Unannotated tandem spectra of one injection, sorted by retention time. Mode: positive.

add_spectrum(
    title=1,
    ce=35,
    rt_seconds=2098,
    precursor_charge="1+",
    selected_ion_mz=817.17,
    msms=[
    (354.19,197),
    (369.10,377),
    (387.00,146),
    (438.05,95),
    (473.42,368),
    (474.17,491),
    (488.49,203),
    (498.21,95),
    (534.31,254),
    (557.39,334),
    (593.43,492),
    (608.10,229),
    (615.90,172),
    (617.27,91),
    (642.40,138),
    (646.49,254),
    (657.16,161),
    (668.12,314),
    (684.19,211),
    (690.35,187),
    (693.27,312),
    (698.31,159),
    (704.61,101),
    (709.14,95),
    (711.44,127),
    (728.40,461),
    (729.51,113),
    (749.67,331),
    (751.34,143),
    (758.12,139),
    (759.36,362),
    (775.60,372),
    (781.34,316),
    (783.38,162),
    (799.48,999),
    (800.48,483)
]
)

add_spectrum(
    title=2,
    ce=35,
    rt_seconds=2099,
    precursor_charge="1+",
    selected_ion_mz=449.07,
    msms=[
    (162.12,12),
    (173.99,26),
    (207.04,205),
    (242.94,12),
    (245.06,24),
    (263.00,14),
    (274.13,44),
    (276.23,22),
    (280.57,36),
    (281.22,15),
    (281.91,11),
    (284.09,43),
    (287.01,999),
    (302.04,485),
    (314.28,16),
    (316.11,17),
    (316.97,11),
    (318.22,47),
    (319.21,21),
    (322.16,27),
    (328.60,64),
    (336.20,20),
    (344.19,56),
    (346.37,14),
    (352.04,19),
    (366.59,13),
    (369.02,151),
    (373.57,24),
    (378.09,76),
    (388.31,15),
    (405.09,12),
    (406.01,19),
    (413.41,29),
    (431.10,171),
    (432.16,89),
    (440.39,16)
]
)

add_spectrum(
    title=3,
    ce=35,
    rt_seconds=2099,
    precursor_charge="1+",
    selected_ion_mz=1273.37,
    msms=[
    (413.18,240),
    (694.28,618),
    (729.49,257),
    (1048.82,835),
    (1153.36,216),
    (1177.26,751),
    (1208.43,999),
    (1209.39,495),
    (1244.64,147)
]
)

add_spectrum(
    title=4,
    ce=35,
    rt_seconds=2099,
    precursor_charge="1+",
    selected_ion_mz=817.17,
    msms=[
    (277.25,226),
    (340.08,128),
    (350.59,177),
    (367.23,165),
    (397.30,162),
    (444.30,336),
    (446.29,180),
    (457.36,193),
    (470.56,161),
    (491.28,546),
    (492.36,133),
    (494.32,252),
    (512.53,211),
    (536.95,148),
    (559.69,192),
    (590.94,216),
    (594.42,902),
    (607.41,728),
    (608.44,210),
    (627.31,241),
    (631.27,490),
    (645.27,343),
    (646.56,373),
    (654.90,340),
    (687.53,150),
    (689.35,138),
    (690.03,168),
    (695.19,201),
    (703.23,193),
    (743.70,168),
    (754.16,312),
    (782.44,185),
    (800.58,786),
    (801.36,659),
    (802.16,248),
    (808.30,999)
]
)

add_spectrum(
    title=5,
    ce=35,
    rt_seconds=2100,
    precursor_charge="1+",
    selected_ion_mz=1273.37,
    msms=[
    (688.29,187),
    (825.62,175),
    (864.80,236),
    (999.48,999),
    (1050.04,430)
]
)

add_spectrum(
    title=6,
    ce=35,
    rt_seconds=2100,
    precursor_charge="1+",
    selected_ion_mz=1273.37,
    msms=[
    (842.59,515),
    (1153.71,999),
    (1208.05,883),
    (1255.63,838)
]
)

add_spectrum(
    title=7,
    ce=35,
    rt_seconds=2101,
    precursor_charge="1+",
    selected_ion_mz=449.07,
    msms=[
    (132.01,16),
    (182.97,18),
    (186.02,12),
    (205.30,12),
    (207.06,191),
    (232.37,16),
    (242.87,15),
    (255.31,12),
    (257.23,15),
    (272.03,11),
    (279.24,11),
    (281.07,65),
    (284.14,129),
    (287.05,999),
    (302.04,272),
    (315.61,13),
    (316.25,16),
    (318.11,39),
    (334.23,11),
    (369.01,257),
    (378.24,23),
    (390.47,15),
    (407.27,13),
    (413.28,19),
    (414.04,16),
    (427.38,12),
    (431.09,227),
    (432.15,30),
    (435.57,35)
]
)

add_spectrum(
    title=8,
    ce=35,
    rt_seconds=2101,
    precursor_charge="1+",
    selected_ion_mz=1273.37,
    msms=[
    (499.38,343),
    (711.27,430),
    (823.36,241),
    (993.50,999),
    (1234.13,767),
    (1256.27,236)
]
)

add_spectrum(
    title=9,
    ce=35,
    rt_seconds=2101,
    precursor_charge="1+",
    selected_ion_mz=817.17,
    msms=[
    (343.08,295),
    (394.87,323),
    (413.20,394),
    (436.71,713),
    (460.65,316),
    (494.47,757),
    (511.24,301),
    (552.38,338),
    (556.45,287),
    (576.09,291),
    (583.07,501),
    (588.22,381),
    (599.44,548),
    (607.35,981),
    (611.31,295),
    (618.16,280),
    (621.24,505),
    (627.10,733),
    (636.15,407),
    (653.36,342),
    (668.39,301),
    (684.48,528),
    (689.54,298),
    (695.54,321),
    (711.31,502),
    (713.32,701),
    (726.28,999),
    (729.41,870),
    (730.46,317),
    (735.50,866),
    (744.54,701),
    (774.65,620),
    (782.72,434),
    (788.68,830),
    (800.68,824),
    (801.65,864)
]
)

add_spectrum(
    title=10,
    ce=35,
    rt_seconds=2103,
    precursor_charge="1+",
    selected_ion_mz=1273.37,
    msms=[
    (824.19,347),
    (1209.03,568),
    (1211.78,111),
    (1213.38,66),
    (1251.54,999)
]
)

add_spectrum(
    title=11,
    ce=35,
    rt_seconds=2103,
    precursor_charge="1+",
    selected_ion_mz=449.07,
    msms=[
    (129.93,25),
    (142.00,16),
    (162.01,16),
    (178.90,13),
    (206.97,150),
    (208.07,16),
    (211.01,15),
    (230.96,16),
    (248.15,14),
    (250.13,17),
    (259.30,14),
    (263.23,27),
    (269.09,10),
    (279.46,11),
    (284.15,80),
    (286.97,999),
    (301.57,39),
    (302.20,333),
    (314.29,11),
    (316.15,26),
    (317.19,11),
    (319.31,20),
    (324.71,23),
    (344.16,12),
    (368.94,128),
    (383.59,31),
    (387.24,25),
    (405.27,31),
    (406.14,13),
    (413.35,41),
    (430.41,45),
    (431.09,125),
    (432.16,81),
    (435.37,20)
]
)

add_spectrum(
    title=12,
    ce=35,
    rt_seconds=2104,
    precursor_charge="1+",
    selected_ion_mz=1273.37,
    msms=[
    (823.71,316),
    (872.14,65),
    (905.62,141),
    (1049.38,457),
    (1207.46,999),
    (1255.96,412)
]
)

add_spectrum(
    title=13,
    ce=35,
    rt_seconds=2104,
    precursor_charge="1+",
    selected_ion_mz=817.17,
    msms=[
    (279.09,170),
    (342.53,319),
    (370.18,99),
    (417.06,195),
    (452.41,128),
    (463.19,198),
    (474.18,251),
    (494.21,177),
    (498.17,157),
    (500.91,198),
    (570.29,147),
    (594.37,217),
    (595.47,450),
    (597.17,271),
    (599.52,167),
    (606.26,259),
    (607.18,353),
    (609.25,414),
    (612.36,93),
    (627.49,558),
    (649.49,122),
    (670.29,212),
    (684.51,434),
    (693.34,562),
    (694.57,229),
    (706.37,255),
    (711.19,340),
    (712.33,94),
    (729.18,422),
    (730.42,419),
    (747.19,216),
    (774.54,190),
    (775.54,163),
    (790.46,93),
    (800.44,999),
    (801.27,192)
]
)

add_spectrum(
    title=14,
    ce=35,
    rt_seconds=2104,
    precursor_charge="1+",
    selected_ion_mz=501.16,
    msms=[
    (144.97,80),
    (177.00,999),
    (195.04,34),
    (261.00,15),
    (321.12,169),
    (339.02,381),
    (387.70,11),
    (412.28,22),
    (483.25,11)
]
)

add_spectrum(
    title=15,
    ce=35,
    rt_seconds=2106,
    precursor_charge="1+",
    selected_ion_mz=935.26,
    msms=[
    (357.24,84),
    (403.68,229),
    (449.02,77),
    (545.33,357),
    (611.05,272),
    (631.04,105),
    (718.44,91),
    (736.59,238),
    (791.28,462),
    (832.11,178),
    (832.94,84),
    (838.01,999),
    (841.16,273),
    (845.85,520),
    (881.24,158),
    (890.60,419),
    (899.52,229),
    (916.26,122)
]
)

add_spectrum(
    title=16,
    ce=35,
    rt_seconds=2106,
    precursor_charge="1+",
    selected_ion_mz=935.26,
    msms=[
    (279.36,155),
    (287.11,176),
    (307.34,78),
    (393.11,157),
    (416.45,155),
    (458.52,200),
    (526.32,385),
    (538.31,112),
    (543.26,77),
    (642.10,195),
    (660.35,124),
    (688.39,193),
    (732.48,202),
    (758.41,178),
    (773.78,362),
    (779.32,205),
    (805.30,284),
    (821.71,221),
    (842.02,359),
    (847.36,98),
    (868.14,384),
    (872.60,400),
    (882.32,266),
    (899.12,999),
    (900.41,447),
    (917.98,441)
]
)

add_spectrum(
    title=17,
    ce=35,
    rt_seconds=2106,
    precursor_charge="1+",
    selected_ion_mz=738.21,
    msms=[
    (286.87,169),
    (290.11,715),
    (299.09,890),
    (411.34,198),
    (414.13,228),
    (460.83,770),
    (475.17,144),
    (477.33,258),
    (490.41,167),
    (514.11,326),
    (514.91,163),
    (517.60,213),
    (540.91,191),
    (542.18,157),
    (572.37,160),
    (575.30,418),
    (576.06,240),
    (588.99,369),
    (589.77,169),
    (603.15,146),
    (604.38,584),
    (622.89,521),
    (637.37,293),
    (639.71,251),
    (640.80,206),
    (647.51,139),
    (656.15,153),
    (657.86,999),
    (667.24,306),
    (671.06,138),
    (679.91,296),
    (696.69,243),
    (701.11,572),
    (711.18,373),
    (719.71,384),
    (720.36,440)
]
)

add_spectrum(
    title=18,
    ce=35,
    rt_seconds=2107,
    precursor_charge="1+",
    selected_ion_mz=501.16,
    msms=[
    (144.94,47),
    (176.94,999),
    (194.99,36),
    (273.33,12),
    (321.02,153),
    (336.95,10),
    (339.08,408),
    (380.17,36),
    (394.10,21),
    (398.19,11),
    (402.88,25),
    (412.08,45),
    (414.74,28),
    (437.37,12),
    (456.45,32),
    (471.73,14),
    (482.05,15),
    (483.09,62),
    (484.07,13),
    (501.19,19)
]
)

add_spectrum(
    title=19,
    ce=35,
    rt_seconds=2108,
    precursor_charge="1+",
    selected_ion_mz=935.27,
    msms=[
    (430.93,124),
    (468.30,69),
    (545.18,91),
    (593.77,77),
    (611.21,350),
    (768.64,335),
    (771.16,137),
    (773.15,277),
    (785.23,465),
    (787.60,132),
    (788.27,76),
    (820.73,125),
    (832.49,304),
    (841.35,999),
    (881.49,91),
    (890.93,407),
    (917.40,296)
]
)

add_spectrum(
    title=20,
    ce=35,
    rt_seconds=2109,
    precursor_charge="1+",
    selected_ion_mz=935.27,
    msms=[
    (270.41,194),
    (393.27,135),
    (449.53,424),
    (492.29,127),
    (537.38,172),
    (540.48,147),
    (555.92,249),
    (611.87,220),
    (670.15,176),
    (697.71,133),
    (698.36,113),
    (699.41,309),
    (711.25,707),
    (712.02,309),
    (717.70,455),
    (730.35,544),
    (754.75,246),
    (774.09,588),
    (785.36,222),
    (786.67,149),
    (790.60,759),
    (814.03,231),
    (819.18,480),
    (826.88,316),
    (841.30,248),
    (842.44,476),
    (877.12,567),
    (881.95,610),
    (882.63,176),
    (891.09,393),
    (900.03,223),
    (901.12,147),
    (912.35,195),
    (914.11,999),
    (917.63,432),
    (919.29,172)
]
)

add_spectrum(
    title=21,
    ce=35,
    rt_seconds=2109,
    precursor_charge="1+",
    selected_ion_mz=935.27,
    msms=[
    (332.26,193),
    (418.08,342),
    (428.06,238),
    (446.07,286),
    (488.05,106),
    (544.23,144),
    (547.43,180),
    (613.20,397),
    (690.24,274),
    (742.54,82),
    (747.05,306),
    (753.08,90),
    (774.39,300),
    (792.73,999),
    (818.31,342),
    (824.75,925),
    (839.90,65),
    (874.17,57),
    (877.13,223),
    (900.51,57),
    (903.59,205),
    (918.57,773),
    (920.28,176),
    (927.52,398)
]
)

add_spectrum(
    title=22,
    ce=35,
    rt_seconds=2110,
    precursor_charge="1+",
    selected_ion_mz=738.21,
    msms=[
    (290.19,917),
    (299.09,364),
    (343.04,154),
    (380.12,145),
    (412.33,208),
    (414.12,148),
    (425.94,231),
    (461.06,238),
    (470.32,160),
    (474.54,177),
    (514.58,237),
    (547.19,134),
    (556.20,233),
    (575.22,226),
    (576.28,462),
    (581.03,234),
    (586.27,201),
    (588.33,877),
    (604.22,627),
    (615.78,163),
    (617.34,352),
    (620.08,367),
    (623.14,482),
    (637.93,271),
    (651.80,313),
    (657.21,163),
    (657.86,385),
    (665.79,159),
    (666.97,244),
    (680.07,999),
    (698.16,346),
    (701.07,182),
    (715.40,157),
    (719.29,663),
    (720.36,191),
    (729.53,166)
]
)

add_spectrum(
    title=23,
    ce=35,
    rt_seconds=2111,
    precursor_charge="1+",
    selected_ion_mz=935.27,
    msms=[
    (329.25,231),
    (395.16,345),
    (448.71,113),
    (490.41,273),
    (588.84,529),
    (611.14,183),
    (625.30,154),
    (634.87,213),
    (723.37,57),
    (754.55,113),
    (755.38,89),
    (773.10,374),
    (785.57,423),
    (798.33,331),
    (824.25,158),
    (841.38,489),
    (842.59,359),
    (864.61,162),
    (867.79,89),
    (870.13,221),
    (871.57,291),
    (876.54,503),
    (884.08,105),
    (891.13,999),
    (898.54,393),
    (900.52,89)
]
)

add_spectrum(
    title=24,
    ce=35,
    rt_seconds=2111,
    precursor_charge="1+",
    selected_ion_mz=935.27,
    msms=[
    (287.47,445),
    (393.23,222),
    (549.15,107),
    (563.06,82),
    (610.81,97),
    (611.52,314),
    (630.30,633),
    (642.05,660),
    (734.36,115),
    (747.73,584),
    (774.06,257),
    (813.95,593),
    (815.09,541),
    (823.42,407),
    (827.39,123),
    (829.96,207),
    (841.39,73),
    (842.47,363),
    (863.59,123),
    (890.83,358),
    (891.88,999),
    (898.63,150),
    (909.45,257),
    (913.63,123),
    (917.35,395)
]
)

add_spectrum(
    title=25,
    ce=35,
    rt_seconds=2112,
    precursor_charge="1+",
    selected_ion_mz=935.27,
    msms=[
    (376.97,175),
    (392.72,128),
    (393.43,80),
    (443.21,97),
    (450.11,196),
    (574.32,218),
    (615.25,116),
    (643.23,268),
    (707.12,198),
    (713.01,187),
    (726.53,98),
    (734.26,228),
    (742.42,178),
    (775.20,278),
    (776.79,518),
    (782.85,318),
    (792.56,999),
    (824.93,620),
    (837.01,133),
    (841.70,222),
    (842.57,97),
    (859.27,275),
    (882.09,529),
    (883.56,115),
    (893.55,132),
    (922.50,555)
]
)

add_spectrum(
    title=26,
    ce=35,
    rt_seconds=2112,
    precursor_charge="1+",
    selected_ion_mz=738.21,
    msms=[
    (289.99,999),
    (299.36,218),
    (399.18,227),
    (424.93,194),
    (461.16,198),
    (476.19,342),
    (526.27,182),
    (534.39,165),
    (536.11,135),
    (542.12,211),
    (546.19,213),
    (557.04,213),
    (575.09,199),
    (576.11,218),
    (586.41,285),
    (587.31,144),
    (588.81,262),
    (604.18,513),
    (605.26,134),
    (612.61,163),
    (614.36,466),
    (622.78,138),
    (627.11,162),
    (639.29,155),
    (657.39,391),
    (663.83,212),
    (680.09,926),
    (689.70,183),
    (694.83,296),
    (696.96,152),
    (701.20,389),
    (705.13,138),
    (713.77,410),
    (719.16,526),
    (720.28,444),
    (726.07,135)
]
)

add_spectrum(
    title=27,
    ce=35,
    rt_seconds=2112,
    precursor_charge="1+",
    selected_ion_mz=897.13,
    msms=[
    (317.13,71),
    (448.13,111),
    (506.76,544),
    (523.34,151),
    (579.30,231),
    (634.15,257),
    (646.39,292),
    (660.18,189),
    (671.40,882),
    (694.09,131),
    (734.27,222),
    (735.14,226),
    (747.12,999),
    (767.19,126),
    (777.22,541),
    (778.45,191),
    (791.40,212),
    (801.56,111),
    (813.84,101),
    (830.00,306),
    (834.21,151),
    (844.33,656),
    (853.32,420),
    (867.64,175),
    (878.50,578)
]
)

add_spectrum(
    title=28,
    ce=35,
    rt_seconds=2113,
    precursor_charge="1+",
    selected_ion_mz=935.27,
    msms=[
    (312.14,142),
    (393.33,159),
    (449.21,120),
    (450.91,223),
    (540.90,78),
    (575.51,275),
    (610.73,96),
    (613.24,97),
    (625.09,138),
    (698.42,104),
    (700.09,88),
    (774.30,93),
    (787.29,949),
    (825.34,730),
    (842.93,835),
    (844.80,132),
    (847.34,850),
    (852.57,343),
    (856.40,95),
    (861.23,171),
    (864.51,307),
    (901.16,198),
    (904.94,254),
    (908.69,159),
    (918.18,87),
    (925.28,999)
]
)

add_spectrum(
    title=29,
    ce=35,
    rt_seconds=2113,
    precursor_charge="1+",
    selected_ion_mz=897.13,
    msms=[
    (398.94,100),
    (448.19,87),
    (462.44,539),
    (572.32,275),
    (573.04,233),
    (577.68,163),
    (582.41,325),
    (584.62,595),
    (595.63,153),
    (618.36,191),
    (695.42,424),
    (726.60,311),
    (741.23,307),
    (744.56,663),
    (746.67,215),
    (747.89,462),
    (758.35,687),
    (760.99,354),
    (778.82,388),
    (781.36,125),
    (811.57,469),
    (834.80,728),
    (856.45,291),
    (867.48,144),
    (878.24,999),
    (879.01,252),
    (880.50,96),
    (887.99,306)
]
)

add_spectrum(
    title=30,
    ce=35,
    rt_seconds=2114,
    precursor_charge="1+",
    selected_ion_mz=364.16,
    msms=[
    (157.12,13),
    (175.12,18),
    (190.05,55),
    (201.08,142),
    (204.12,21),
    (217.09,10),
    (272.20,22),
    (289.20,999),
    (304.14,25),
    (305.22,10),
    (315.29,14),
    (333.13,607),
    (346.12,332),
    (347.19,113)
]
)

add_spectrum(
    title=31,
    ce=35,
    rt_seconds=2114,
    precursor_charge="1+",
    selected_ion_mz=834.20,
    msms=[
    (397.15,215),
    (401.35,186),
    (456.36,172),
    (489.29,292),
    (494.48,334),
    (507.13,534),
    (526.09,578),
    (532.83,593),
    (583.35,178),
    (600.21,329),
    (601.25,749),
    (608.86,691),
    (609.83,999),
    (631.37,692),
    (644.61,590),
    (686.41,172),
    (715.26,472),
    (718.00,158),
    (736.89,733),
    (738.09,469),
    (743.34,301),
    (744.26,659),
    (752.54,838),
    (769.46,115),
    (773.74,917),
    (778.94,300),
    (779.90,158),
    (781.52,648),
    (803.87,135),
    (815.42,180)
]
)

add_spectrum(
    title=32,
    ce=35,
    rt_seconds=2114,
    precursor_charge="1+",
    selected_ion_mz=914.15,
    msms=[
    (414.43,65),
    (426.65,43),
    (510.61,102),
    (526.57,74),
    (552.32,63),
    (597.16,49),
    (607.58,26),
    (612.41,97),
    (650.07,43),
    (675.91,186),
    (743.10,66),
    (748.20,37),
    (813.35,32),
    (839.12,999),
    (842.60,49),
    (895.45,74),
    (896.68,65)
]
)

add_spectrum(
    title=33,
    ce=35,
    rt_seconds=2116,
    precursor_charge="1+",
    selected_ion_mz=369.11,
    msms=[
    (129.99,36),
    (173.97,25),
    (206.95,999),
    (248.99,20),
    (351.08,13)
]
)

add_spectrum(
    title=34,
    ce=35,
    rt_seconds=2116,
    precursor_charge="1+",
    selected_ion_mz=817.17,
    msms=[
    (372.22,466),
    (379.67,395),
    (420.57,839),
    (516.45,177),
    (577.36,904),
    (606.18,641),
    (622.36,342),
    (684.55,552),
    (697.50,996),
    (704.47,698),
    (719.30,346),
    (723.62,394),
    (757.26,472),
    (768.85,999),
    (773.69,397),
    (799.15,949),
    (799.83,169),
    (807.54,465)
]
)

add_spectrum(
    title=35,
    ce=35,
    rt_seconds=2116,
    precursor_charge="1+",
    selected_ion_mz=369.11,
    msms=[
    (129.94,32),
    (130.97,28),
    (162.02,13),
    (162.97,10),
    (174.00,14),
    (175.01,19),
    (189.00,21),
    (206.93,516),
    (208.03,999),
    (249.09,25),
    (250.09,56),
    (316.15,17),
    (334.19,23),
    (352.07,33),
    (353.02,16),
    (360.62,11)
]
)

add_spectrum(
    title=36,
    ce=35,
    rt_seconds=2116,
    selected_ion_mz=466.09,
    msms=[
    (209.94,87),
    (242.01,35),
    (257.01,65),
    (277.38,57),
    (280.07,61),
    (303.17,153),
    (304.16,813),
    (318.56,21),
    (333.11,88),
    (336.08,39),
    (344.73,65),
    (349.10,46),
    (359.04,23),
    (365.14,43),
    (366.21,62),
    (369.05,130),
    (371.34,31),
    (374.32,41),
    (377.10,67),
    (384.23,35),
    (387.12,25),
    (389.13,257),
    (390.14,999),
    (403.44,37),
    (407.29,75),
    (409.13,59),
    (417.00,72),
    (420.52,67),
    (430.23,73),
    (439.94,240),
    (448.20,390),
    (449.05,49),
    (458.28,117)
]
)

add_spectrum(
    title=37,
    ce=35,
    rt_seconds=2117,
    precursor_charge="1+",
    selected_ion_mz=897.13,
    msms=[
    (399.28,197),
    (410.76,340),
    (434.24,290),
    (456.26,224),
    (495.24,408),
    (536.37,83),
    (640.49,247),
    (685.55,259),
    (734.78,83),
    (750.25,386),
    (771.26,290),
    (781.93,511),
    (795.37,821),
    (842.25,403),
    (848.56,999),
    (854.45,693),
    (877.20,180),
    (878.29,641)
]
)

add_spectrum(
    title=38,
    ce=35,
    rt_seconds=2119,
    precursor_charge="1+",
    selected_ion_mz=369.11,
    msms=[
    (130.04,32),
    (173.96,23),
    (207.00,999),
    (249.07,17),
    (351.02,13)
]
)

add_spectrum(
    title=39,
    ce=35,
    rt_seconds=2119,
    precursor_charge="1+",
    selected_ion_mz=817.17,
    msms=[
    (349.09,295),
    (354.17,144),
    (367.00,284),
    (472.30,349),
    (515.31,185),
    (518.31,336),
    (532.39,159),
    (571.29,476),
    (574.31,342),
    (598.08,246),
    (611.16,288),
    (667.99,514),
    (673.56,155),
    (688.25,202),
    (704.30,999),
    (709.25,694),
    (711.80,185),
    (712.48,456),
    (728.22,321),
    (737.79,877),
    (741.51,329),
    (743.48,234),
    (752.14,346),
    (756.61,715),
    (766.26,266),
    (771.96,160),
    (773.40,694),
    (780.22,250),
    (798.57,444)
]
)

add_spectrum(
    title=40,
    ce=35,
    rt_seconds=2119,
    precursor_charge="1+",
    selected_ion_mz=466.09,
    msms=[
    (182.07,109),
    (185.91,51),
    (257.80,122),
    (260.85,44),
    (268.27,46),
    (269.84,50),
    (276.14,44),
    (277.90,49),
    (294.10,57),
    (303.07,642),
    (304.20,999),
    (318.63,56),
    (334.24,71),
    (347.63,91),
    (361.31,51),
    (363.87,63),
    (369.39,117),
    (376.20,44),
    (377.06,39),
    (388.03,96),
    (389.04,172),
    (390.10,819),
    (392.01,59),
    (399.29,44),
    (400.75,63),
    (403.02,40),
    (409.47,80),
    (414.54,152),
    (422.30,67),
    (423.60,92),
    (427.95,108),
    (430.02,97),
    (433.94,59),
    (435.59,122),
    (448.19,924),
    (466.10,73)
]
)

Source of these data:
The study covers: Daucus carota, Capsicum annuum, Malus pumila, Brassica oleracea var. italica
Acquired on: LTQ-FT (Thermo Fisher Scientific)
Run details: isolate: KDRI2022_SE62_KP002; tissue: stalk and floret; organism: Brassica oleracea var. italica
Dataset: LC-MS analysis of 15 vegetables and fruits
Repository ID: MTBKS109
